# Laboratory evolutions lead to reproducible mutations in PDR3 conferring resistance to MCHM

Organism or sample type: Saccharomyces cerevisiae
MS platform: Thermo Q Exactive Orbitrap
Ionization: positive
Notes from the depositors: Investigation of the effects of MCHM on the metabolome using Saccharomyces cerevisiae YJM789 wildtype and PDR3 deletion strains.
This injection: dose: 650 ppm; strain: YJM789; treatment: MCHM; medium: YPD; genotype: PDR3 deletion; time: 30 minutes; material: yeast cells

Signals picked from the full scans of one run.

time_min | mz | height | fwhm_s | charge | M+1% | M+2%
3.37 | 242.617 | 1.6e6 | 5 | 2 | 21 | -
3.37 | 244.133 | 1.5e6 | 5 | 3 | 35 | -
3.37 | 473.236 | 8.1e5 | 4 | 3 | 58 | -
3.37 | 166.114 | 8.0e5 | 5 | - | - | -
3.37 | 358.525 | 7.6e5 | 4 | 3 | 50 | -
3.37 | 365.696 | 7.2e5 | 5 | 2 | 30 | -
3.37 | 122.552 | 3.8e5 | 10 | - | - | -
3.37 | 492.572 | 2.2e5 | 5 | - | - | -
3.37 | 585.939 | 2.1e5 | 5 | - | - | -
3.37 | 143.598 | 2.1e5 | 3 | - | - | -
3.37 | 127.039 | 1.5e5 | 40 | - | - | -
3.38 | 138.108 | 2.4e6 | 5 | - | - | -
3.38 | 328.174 | 1.2e6 | 4 | 3 | 46 | -
3.38 | 306.155 | 6.6e5 | 4 | 3 | 40 | -
3.38 | 491.758 | 4.6e5 | 4 | - | - | -
3.38 | 138.609 | 3.1e5 | 4 | - | - | -
3.38 | 202.635 | 2.4e5 | 6 | - | - | -
3.38 | 163.764 | 2.3e5 | 5 | - | - | -
3.38 | 255.869 | 2.1e5 | 4 | - | - | -
3.38 | 179.098 | 2.0e5 | 6 | - | - | -
3.38 | 244.793 | 1.6e5 | 5 | - | - | -
3.39 | 152.111 | 1.8e6 | 6 | 2 | 13 | -
3.39 | 129.595 | 6.7e5 | 6 | - | - | -
3.39 | 259.146 | 6.3e5 | 4 | - | - | -
3.39 | 245.143 | 4.5e5 | 4 | - | - | -
3.39 | 449.542 | 4.2e5 | 3 | - | - | -
3.39 | 275.208 | 3.3e5 | 4 | - | - | -
3.39 | 326.188 | 2.4e5 | 7 | - | - | -
3.39 | 83.050 | 2.4e5 | 34 | - | - | -
3.39 | 230.635 | 2.1e5 | 5 | - | - | -
3.39 | 235.628 | 2.1e5 | 6 | - | - | -
3.39 | 178.991 | 1.7e5 | 19 | - | - | -
3.39 | 196.994 | 1.5e5 | 25 | - | - | -
3.39 | 91.007 | 1.2e5 | 15 | - | - | -
3.39 | 171.077 | 1.1e5 | 6 | - | - | -
3.41 | 216.632 | 7.2e5 | 5 | - | - | -
3.41 | 202.629 | 5.3e5 | 6 | - | - | -
3.41 | 362.844 | 4.4e5 | 3 | - | - | -
3.41 | 173.627 | 4.0e5 | 5 | - | - | -
3.41 | 193.974 | 3.8e5 | 43 | - | - | -
3.41 | 207.111 | 3.3e5 | 6 | - | - | -
3.41 | 187.629 | 3.2e5 | 5 | - | - | -
3.41 | 372.180 | 2.7e5 | 3 | - | - | -
3.41 | 478.567 | 2.7e5 | 3 | - | - | -
3.41 | 272.664 | 2.6e5 | 3 | - | - | -
3.41 | 422.513 | 2.4e5 | 4 | - | - | -
3.41 | 173.031 | 2.3e5 | 36 | - | - | -
3.41 | 217.794 | 2.3e5 | 3 | - | - | -
3.41 | 83.072 | 1.9e5 | 11 | - | - | -
3.41 | 159.963 | 9.3e4 | 10 | - | - | -
3.42 | 102.067 | 2.6e6 | 9 | - | - | -
3.42 | 322.150 | 5.3e5 | 4 | - | - | -
3.42 | 182.112 | 3.3e5 | 5 | - | - | -
3.42 | 188.632 | 2.7e5 | 6 | - | - | -
3.42 | 300.159 | 2.3e5 | 3 | - | - | -
3.42 | 166.619 | 2.2e5 | 4 | - | - | -
3.42 | 180.622 | 2.0e5 | 4 | - | - | -
3.42 | 193.114 | 1.9e5 | 5 | - | - | -
3.42 | 179.003 | 1.2e5 | 13 | - | - | -
3.43 | 90.508 | 8.5e5 | 7 | - | - | -
3.43 | 181.624 | 2.7e5 | 5 | - | - | -
3.43 | 246.133 | 2.6e5 | 2 | - | - | -
3.43 | 111.036 | 1.7e5 | 5 | - | - | -
3.45 | 407.937 | 6.6e5 | 5 | 2 | 38 | -
3.45 | 408.188 | 4.7e5 | 5 | - | - | -
3.45 | 90.009 | 3.3e5 | 10 | - | - | -
3.45 | 216.140 | 2.0e5 | 4 | - | - | -
3.45 | 100.012 | 1.8e5 | 34 | - | - | -
3.45 | 202.510 | 1.3e5 | 14 | - | - | -
3.45 | 120.045 | 1.1e5 | 7 | - | - | -
3.46 | 377.511 | 4.0e5 | 4 | 3 | 66 | -
3.46 | 543.581 | 2.8e5 | 6 | 3 | 100 | -
3.46 | 61.048 | 1.7e5 | 34 | - | - | -
3.46 | 206.619 | 1.6e5 | 4 | - | - | -
3.46 | 237.981 | 1.4e5 | 34 | - | - | -
3.46 | 110.009 | 1.1e5 | 6 | - | - | -
3.47 | 253.141 | 3.1e5 | 8 | - | - | -
3.47 | 407.214 | 2.8e5 | 4 | - | - | -
3.47 | 213.614 | 2.6e5 | 6 | - | - | -
3.47 | 334.837 | 2.3e5 | 3 | - | - | -
3.47 | 271.812 | 1.6e5 | 3 | - | - | -
3.47 | 162.076 | 1.4e5 | 45 | - | - | -
3.47 | 137.987 | 1.1e5 | 9 | - | - | -
3.49 | 264.944 | 4.4e5 | 29 | - | - | -
3.49 | 341.151 | 4.1e5 | 3 | - | - | -
3.49 | 604.561 | 3.3e5 | 7 | 2 | 85 | -
3.49 | 260.125 | 1.6e5 | 6 | - | - | -
3.49 | 301.951 | 1.2e5 | 30 | - | - | -
3.49 | 505.863 | 1.1e5 | 27 | - | - | -
3.49 | 125.038 | 1.0e5 | 14 | - | - | -
3.50 | 604.812 | 4.3e5 | 4 | - | - | -
3.50 | 174.088 | 1.3e5 | 32 | - | - | -
3.50 | 193.504 | 1.3e5 | 6 | - | - | -
3.50 | 272.951 | 1.1e5 | 14 | - | - | -
3.50 | 112.021 | 8.4e4 | 10 | - | - | -
3.51 | 608.810 | 6.2e5 | 6 | - | - | -
3.51 | 255.461 | 6.0e5 | 5 | 3 | 38 | -
3.51 | 304.175 | 3.3e5 | 6 | - | - | -
3.51 | 336.168 | 2.8e5 | 5 | - | - | -
3.51 | 122.082 | 1.1e5 | 36 | - | - | -
3.53 | 447.889 | 2.3e5 | 4 | 3 | 91 | -
3.53 | 609.311 | 2.1e5 | 9 | - | - | -
3.53 | 311.147 | 1.7e5 | 34 | - | - | -
3.53 | 292.285 | 8.8e4 | 3 | - | - | -
3.54 | 608.560 | 4.9e5 | 6 | 2 | 77 | -
3.54 | 489.982 | 4.2e5 | 10 | - | - | -
3.54 | 652.973 | 2.4e5 | 8 | - | - | -
3.54 | 418.886 | 2.2e5 | 6 | 3 | 70 | -
3.54 | 314.417 | 1.7e5 | 6 | - | - | -
3.54 | 176.014 | 1.4e5 | 34 | - | - | -
3.54 | 171.077 | 9.4e4 | 10 | - | - | -
3.54 | 341.266 | 9.0e4 | 7 | - | - | -
3.55 | 94.547 | 6.2e5 | 18 | - | - | -
3.55 | 489.731 | 5.0e5 | 10 | - | - | -
3.55 | 612.809 | 3.4e5 | 6 | - | - | -
3.55 | 613.059 | 2.6e5 | 5 | - | - | -
3.55 | 347.169 | 2.1e5 | 4 | - | - | -
3.55 | 175.501 | 9.9e4 | 7 | - | - | -
3.57 | 238.373 | 3.8e5 | 6 | - | - | -
3.57 | 238.624 | 1.6e5 | 12 | - | - | -
3.57 | 118.526 | 1.4e5 | 14 | - | - | -
3.57 | 243.159 | 1.2e5 | 39 | - | - | -
3.57 | 316.952 | 9.8e4 | 11 | - | - | -
3.58 | 273.949 | 6.7e5 | 33 | - | - | -
3.58 | 90.508 | 6.4e5 | 10 | - | - | -
3.58 | 73.533 | 4.4e5 | 22 | - | - | -
3.58 | 317.495 | 3.5e5 | 8 | 3 | 48 | -
3.58 | 145.035 | 3.4e5 | 39 | - | - | -
3.58 | 548.753 | 3.1e5 | 6 | 2 | 69 | -
3.58 | 284.472 | 2.1e5 | 6 | - | - | -
3.58 | 414.215 | 2.1e5 | 13 | - | - | -
3.58 | 243.102 | 1.8e5 | 49 | - | - | -
3.58 | 160.181 | 1.5e5 | 10 | - | - | -
3.58 | 153.501 | 1.4e5 | 32 | - | - | -
3.58 | 170.470 | 9.5e4 | 20 | - | - | -
3.58 | 164.995 | 9.0e4 | 23 | - | - | -
3.59 | 549.003 | 3.4e5 | 6 | - | - | -
3.59 | 653.304 | 2.3e5 | 8 | - | - | -
3.59 | 204.025 | 1.1e5 | 27 | - | - | -
3.59 | 307.083 | 1.1e5 | 26 | - | - | -
3.59 | 145.170 | 1.1e5 | 9 | - | - | -
3.59 | 165.995 | 8.1e4 | 7 | - | - | -
3.59 | 183.982 | 6.7e4 | 6 | - | - | -
3.61 | 115.076 | 5.6e5 | 136 | - | - | -
3.61 | 285.457 | 4.9e5 | 30 | - | - | -
3.61 | 102.031 | 4.0e5 | 23 | - | - | -
3.61 | 129.139 | 3.0e5 | 7 | - | - | -
3.61 | 490.232 | 2.9e5 | 11 | - | - | -
3.61 | 490.482 | 1.3e5 | 8 | - | - | -
3.61 | 212.149 | 8.8e4 | 3 | - | - | -
3.61 | 112.113 | 8.5e4 | 5 | - | - | -
3.62 | 146.165 | 1.5e6 | 8 | 1 | 7 | -
3.62 | 73.587 | 7.6e5 | 6 | - | - | -
3.62 | 652.639 | 2.6e5 | 10 | - | - | -
3.62 | 94.100 | 2.6e5 | 7 | - | - | -
3.62 | 259.154 | 1.2e5 | 36 | - | - | -
3.62 | 222.113 | 7.8e4 | 6 | - | - | -
3.63 | 369.927 | 7.8e5 | 7 | 2 | 35 | -
3.63 | 370.177 | 5.5e5 | 6 | - | - | -
3.63 | 144.043 | 1.2e5 | 26 | - | - | -
3.63 | 103.035 | 9.3e4 | 18 | - | - | -
3.63 | 104.108 | 7.9e4 | 6 | - | - | -
3.65 | 492.900 | 3.1e5 | 8 | 3 | 70 | -
3.65 | 261.037 | 1.9e5 | 41 | - | - | -
3.65 | 167.982 | 1.5e5 | 35 | - | - | -
3.65 | 172.996 | 1.3e5 | 27 | - | - | -
3.65 | 274.450 | 1.2e5 | 22 | - | - | -
3.65 | 163.998 | 1.0e5 | 26 | - | - | -
3.65 | 223.064 | 9.4e4 | 10 | - | - | -
3.66 | 413.965 | 2.7e5 | 11 | - | - | -
3.66 | 383.411 | 1.2e5 | 7 | - | - | -
3.66 | 380.528 | 1.1e5 | 3 | - | - | -
3.66 | 285.958 | 8.1e4 | 10 | - | - | -
3.67 | 373.925 | 2.0e6 | 7 | 2 | 32 | -
3.67 | 374.176 | 1.6e6 | 9 | - | - | -
3.67 | 158.003 | 1.0e6 | 56 | - | - | -
3.67 | 498.231 | 7.7e5 | 7 | 3 | 66 | -
3.67 | 306.192 | 3.1e5 | 35 | - | - | -
3.67 | 374.677 | 2.2e5 | 8 | - | - | -
3.67 | 205.962 | 1.6e5 | 35 | - | - | -
3.67 | 126.055 | 1.3e5 | 39 | - | - | -
3.69 | 261.170 | 1.4e6 | 81 | - | - | -
3.69 | 205.025 | 1.5e5 | 43 | - | - | -
3.69 | 115.522 | 8.9e4 | 7 | - | - | -
3.70 | 233.175 | 1.4e6 | 98 | - | - | -
3.70 | 112.520 | 2.5e5 | 14 | - | - | -
3.70 | 248.186 | 1.1e5 | 26 | - | - | -
3.70 | 91.007 | 9.8e4 | 12 | - | - | -
3.70 | 122.097 | 7.7e4 | 14 | - | - | -
3.70 | 120.081 | 7.4e4 | 10 | - | - | -
3.71 | 276.181 | 2.9e5 | 34 | - | - | -
3.71 | 161.003 | 1.4e5 | 30 | - | - | -
3.71 | 247.944 | 1.1e5 | 24 | - | - | -
3.73 | 377.924 | 5.2e5 | 9 | 2 | 37 | -
3.73 | 378.175 | 3.2e5 | 6 | - | - | -
3.73 | 236.126 | 3.0e5 | 8 | 3 | 38 | -
3.73 | 262.173 | 2.3e5 | 50 | - | - | -
3.73 | 503.563 | 1.7e5 | 6 | 3 | 57 | -
3.73 | 110.009 | 9.8e4 | 14 | - | - | -
3.73 | 246.170 | 8.0e4 | 13 | - | - | -
3.74 | 130.967 | 4.0e5 | 38 | - | - | -
3.74 | 156.966 | 2.6e5 | 52 | - | - | -
3.74 | 283.152 | 2.3e5 | 42 | - | - | -
3.74 | 278.197 | 2.3e5 | 32 | - | - | -
3.74 | 110.024 | 2.2e5 | 15 | - | - | -
3.74 | 192.004 | 1.1e5 | 29 | - | - | -
3.74 | 229.144 | 9.0e4 | 18 | - | - | -
3.74 | 158.154 | 8.5e4 | 5 | - | - | -
3.75 | 213.149 | 4.7e5 | 73 | - | - | -
3.75 | 94.547 | 3.6e5 | 14 | - | - | -
3.75 | 139.982 | 3.3e5 | 37 | - | - | -
3.75 | 246.398 | 3.0e5 | 8 | - | - | -
3.75 | 211.128 | 1.9e5 | 7 | - | - | -
3.75 | 294.462 | 1.4e5 | 30 | - | - | -
3.75 | 261.491 | 1.4e5 | 26 | - | - | -
3.75 | 172.989 | 9.7e4 | 16 | - | - | -
3.75 | 152.036 | 9.4e4 | 13 | - | - | -
3.75 | 170.981 | 8.9e4 | 15 | - | - | -
3.75 | 160.079 | 7.7e4 | 35 | - | - | -
3.75 | 116.002 | 6.6e4 | 6 | - | - | -
3.77 | 112.018 | 2.1e6 | 11 | - | - | -
3.77 | 162.998 | 1.1e6 | 39 | - | - | -
3.77 | 328.195 | 2.6e5 | 7 | 3 | 59 | -
3.77 | 176.972 | 2.3e5 | 41 | - | - | -
3.77 | 246.649 | 1.8e5 | 7 | - | - | -
3.77 | 193.930 | 1.4e5 | 29 | - | - | -
3.77 | 298.811 | 1.3e5 | 17 | - | - | -
3.77 | 279.007 | 1.1e5 | 27 | - | - | -
3.77 | 209.999 | 1.1e5 | 16 | - | - | -
3.77 | 159.962 | 9.2e4 | 20 | - | - | -
3.77 | 98.009 | 8.9e4 | 7 | - | - | -
3.78 | 130.008 | 4.7e5 | 45 | - | - | -
3.78 | 102.038 | 3.6e5 | 14 | - | - | -
3.78 | 181.978 | 3.4e5 | 20 | - | - | -
3.78 | 90.009 | 3.1e5 | 14 | - | - | -
3.78 | 169.998 | 2.7e5 | 38 | - | - | -
3.78 | 217.004 | 1.1e5 | 27 | - | - | -
3.78 | 177.986 | 7.9e4 | 8 | - | - | -
3.79 | 116.525 | 9.5e5 | 10 | - | - | -
3.79 | 140.952 | 2.5e5 | 15 | - | - | -
3.79 | 126.972 | 2.5e5 | 9 | - | - | -
3.79 | 219.970 | 2.0e5 | 36 | - | - | -
3.79 | 162.002 | 1.3e5 | 30 | - | - | -
3.79 | 279.954 | 1.3e5 | 30 | - | - | -
3.79 | 126.030 | 9.2e4 | 9 | - | - | -
3.81 | 167.999 | 1.1e6 | 13 | - | - | -
3.81 | 125.530 | 8.7e5 | 14 | - | - | -
3.81 | 68.994 | 4.0e5 | 3 | - | - | -
3.81 | 153.011 | 1.8e5 | 39 | - | - | -
3.81 | 190.999 | 1.6e5 | 34 | - | - | -
3.81 | 117.025 | 1.2e5 | 10 | - | - | -
3.81 | 299.913 | 1.1e5 | 22 | - | - | -
3.81 | 111.969 | 9.6e4 | 30 | - | - | -
3.81 | 102.116 | 9.6e4 | 6 | - | - | -
3.81 | 178.071 | 7.7e4 | 8 | - | - | -
3.82 | 91.024 | 6.3e5 | 10 | - | - | -
3.82 | 165.983 | 5.3e5 | 30 | - | - | -
3.82 | 137.038 | 3.2e5 | 19 | - | - | -
3.82 | 102.014 | 1.6e5 | 34 | - | - | -
3.82 | 168.999 | 1.6e5 | 9 | - | - | -
3.82 | 193.989 | 1.5e5 | 38 | - | - | -
3.82 | 166.955 | 1.3e5 | 10 | - | - | -
3.82 | 318.851 | 1.2e5 | 8 | - | - | -
3.83 | 132.036 | 2.7e5 | 19 | - | - | -
3.83 | 281.136 | 1.5e5 | 34 | - | - | -
3.83 | 193.007 | 1.3e5 | 23 | - | - | -
3.83 | 177.967 | 1.3e5 | 32 | - | - | -
3.83 | 217.999 | 1.1e5 | 29 | - | - | -
3.83 | 197.013 | 1.0e5 | 12 | - | - | -
3.85 | 227.983 | 1.0e6 | 68 | - | - | -
3.85 | 110.016 | 2.9e5 | 6 | - | - | -
3.85 | 210.933 | 2.5e5 | 35 | - | - | -
3.85 | 128.951 | 2.5e5 | 63 | - | - | -
3.85 | 251.960 | 1.8e5 | 34 | - | - | -
3.85 | 264.967 | 1.6e5 | 38 | - | - | -
3.85 | 328.916 | 1.5e5 | 26 | - | - | -
3.85 | 276.897 | 1.4e5 | 22 | - | - | -
3.85 | 115.522 | 1.0e5 | 6 | - | - | -
3.85 | 97.969 | 9.9e4 | 28 | - | - | -
3.85 | 147.971 | 9.2e4 | 6 | - | - | -
3.85 | 109.532 | 7.5e4 | 5 | - | - | -
3.85 | 316.952 | 7.0e4 | 8 | - | - | -
3.86 | 143.040 | 2.2e6 | 40 | - | - | -
3.86 | 199.030 | 1.0e6 | 61 | - | - | -
3.86 | 186.957 | 9.0e5 | 67 | - | - | -
3.86 | 190.993 | 6.7e5 | 42 | - | - | -
3.86 | 171.035 | 6.4e5 | 43 | - | - | -
3.86 | 94.546 | 5.9e5 | 17 | - | - | -
3.86 | 197.993 | 5.4e5 | 62 | - | - | -
3.86 | 90.009 | 3.1e5 | 6 | - | - | -
3.86 | 251.950 | 2.0e5 | 25 | - | - | -
3.86 | 238.928 | 1.9e5 | 33 | - | - | -
3.86 | 65.020 | 1.8e5 | 47 | - | - | -
3.86 | 122.543 | 1.5e5 | 6 | - | - | -
3.86 | 168.484 | 1.3e5 | 14 | - | - | -
3.86 | 474.227 | 1.2e5 | 3 | - | - | -
3.86 | 743.229 | 1.1e5 | 9 | - | - | -
3.86 | 137.987 | 9.2e4 | 18 | - | - | -
3.86 | 275.185 | 7.5e4 | 20 | - | - | -
3.87 | 170.022 | 1.6e6 | 39 | - | - | -
3.87 | 91.024 | 6.5e5 | 4 | - | - | -
3.87 | 218.994 | 5.2e5 | 31 | - | - | -
3.87 | 162.046 | 3.7e5 | 30 | - | - | -
3.87 | 275.974 | 2.8e5 | 41 | - | - | -
3.87 | 110.025 | 2.7e5 | 21 | - | - | -
3.87 | 260.996 | 1.7e5 | 33 | - | - | -
3.87 | 209.946 | 1.6e5 | 36 | - | - | -
3.87 | 409.546 | 1.6e5 | 6 | - | - | -
3.87 | 304.892 | 1.5e5 | 29 | - | - | -
3.87 | 307.412 | 1.5e5 | 4 | - | - | -
3.87 | 129.536 | 1.5e5 | 34 | - | - | -
3.87 | 133.033 | 1.4e5 | 7 | - | - | -
3.87 | 420.206 | 1.2e5 | 8 | - | - | -
3.87 | 253.953 | 1.1e5 | 18 | - | - | -
3.87 | 125.083 | 1.1e5 | 36 | - | - | -
3.87 | 193.504 | 1.1e5 | 6 | - | - | -
3.87 | 118.526 | 1.1e5 | 15 | - | - | -
3.87 | 113.071 | 1.0e5 | 16 | - | - | -
3.87 | 120.025 | 1.0e5 | 14 | - | - | -
3.87 | 181.052 | 9.4e4 | 15 | - | - | -
3.87 | 121.072 | 8.7e4 | 10 | - | - | -
3.87 | 194.022 | 8.4e4 | 7 | - | - | -
3.87 | 82.020 | 8.4e4 | 6 | - | - | -
3.87 | 188.998 | 8.1e4 | 6 | - | - | -
3.87 | 142.087 | 5.8e4 | 22 | - | - | -
3.89 | 68.994 | 4.1e5 | 7 | - | - | -
3.89 | 110.017 | 3.1e5 | 9 | - | - | -
3.89 | 315.406 | 2.1e5 | 4 | - | - | -
3.89 | 211.004 | 1.5e5 | 36 | - | - | -
3.89 | 315.657 | 1.5e5 | 5 | - | - | -
3.89 | 202.510 | 1.2e5 | 12 | - | - | -
3.89 | 136.076 | 9.3e4 | 32 | - | - | -
3.89 | 168.123 | 9.2e4 | 19 | - | - | -
3.90 | 243.018 | 2.3e5 | 26 | - | - | -
3.90 | 234.178 | 1.9e5 | 54 | - | - | -
3.90 | 61.049 | 1.7e5 | 10 | - | - | -
3.90 | 246.989 | 1.4e5 | 33 | - | - | -
3.90 | 110.061 | 1.0e5 | 6 | - | - | -
3.90 | 141.114 | 7.1e4 | 20 | - | - | -
3.92 | 83.072 | 2.3e5 | 7 | - | - | -
3.92 | 143.034 | 1.1e5 | 9 | - | - | -
3.92 | 304.176 | 7.6e4 | 6 | - | - | -
3.92 | 171.025 | 7.2e4 | 4 | - | - | -
3.92 | 117.066 | 6.8e4 | 26 | - | - | -
3.93 | 194.118 | 5.0e5 | 43 | - | - | -
3.93 | 132.066 | 3.2e5 | 43 | - | - | -
3.93 | 354.717 | 3.2e5 | 4 | 2 | 33 | -
3.93 | 111.024 | 1.2e5 | 6 | - | - | -
3.93 | 199.996 | 1.1e5 | 11 | - | - | -
3.93 | 229.144 | 8.5e4 | 26 | - | - | -
3.93 | 199.976 | 8.3e4 | 15 | - | - | -
3.93 | 145.986 | 6.4e4 | 6 | - | - | -
3.94 | 547.400 | 9.1e5 | 22 | 1 | 33 | -
3.94 | 178.123 | 5.8e5 | 61 | - | - | -
3.94 | 62.038 | 5.0e5 | 108 | - | - | -
3.94 | 90.092 | 2.1e5 | 47 | - | - | -
3.94 | 342.190 | 1.8e5 | 4 | - | - | -
3.94 | 253.963 | 1.5e5 | 29 | - | - | -
3.94 | 100.076 | 1.2e5 | 43 | - | - | -
3.94 | 96.045 | 1.0e5 | 26 | - | - | -
3.94 | 75.056 | 1.0e5 | 34 | - | - | -
3.94 | 180.022 | 8.6e4 | 9 | - | - | -
3.94 | 103.064 | 7.9e4 | 29 | - | - | -
3.94 | 150.076 | 6.9e4 | 5 | - | - | -
3.94 | 62.061 | 6.8e4 | 14 | - | - | -
3.96 | 362.703 | 1.0e5 | 6 | - | - | -
3.96 | 158.118 | 6.5e4 | 28 | - | - | -
3.97 | 185.118 | 6.0e4 | 10 | - | - | -
3.98 | 157.097 | 5.8e4 | 18 | - | - | -
3.98 | 127.051 | 4.8e4 | 10 | - | - | -
3.98 | 186.076 | 4.6e4 | 10 | - | - | -
4.00 | 120.056 | 6.5e4 | 16 | - | - | -
4.00 | 236.173 | 5.7e4 | 11 | - | - | -
4.01 | 297.242 | 6.9e4 | 26 | - | - | -
4.01 | 160.061 | 5.2e4 | 10 | - | - | -
4.01 | 155.118 | 5.2e4 | 5 | - | - | -
4.02 | 130.050 | 1.0e6 | 14 | 1 | 6 | -
4.02 | 61.049 | 2.0e5 | 4 | - | - | -
4.02 | 142.939 | 6.6e4 | 16 | - | - | -
4.02 | 295.152 | 6.6e4 | 23 | - | - | -
4.02 | 209.154 | 6.0e4 | 14 | - | - | -
4.02 | 182.082 | 5.5e4 | 9 | - | - | -
4.02 | 57.054 | 4.7e4 | 6 | - | - | -
4.02 | 157.061 | 4.1e4 | 4 | - | - | -
4.04 | 101.072 | 2.1e6 | 8 | - | - | -
4.04 | 84.058 | 1.4e6 | 28 | 1 | 6 | -
4.04 | 85.068 | 1.5e5 | 14 | - | - | -
4.04 | 171.077 | 1.1e5 | 33 | - | - | -
4.04 | 565.567 | 6.0e4 | 15 | - | - | -
4.04 | 295.206 | 3.8e4 | 6 | - | - | -
4.05 | 60.046 | 1.1e5 | 10 | - | - | -
4.05 | 204.087 | 5.8e4 | 5 | - | - | -
4.05 | 163.133 | 5.5e4 | 16 | - | - | -
4.05 | 156.102 | 5.3e4 | 13 | - | - | -
4.05 | 126.067 | 4.7e4 | 6 | - | - | -
4.06 | 83.050 | 3.3e5 | 10 | - | - | -
4.06 | 83.052 | 1.7e5 | 25 | - | - | -
4.06 | 109.525 | 6.7e4 | 5 | - | - | -
4.08 | 84.058 | 1.3e6 | 12 | 1 | 6 | -
4.08 | 83.058 | 1.1e6 | 8 | - | - | -
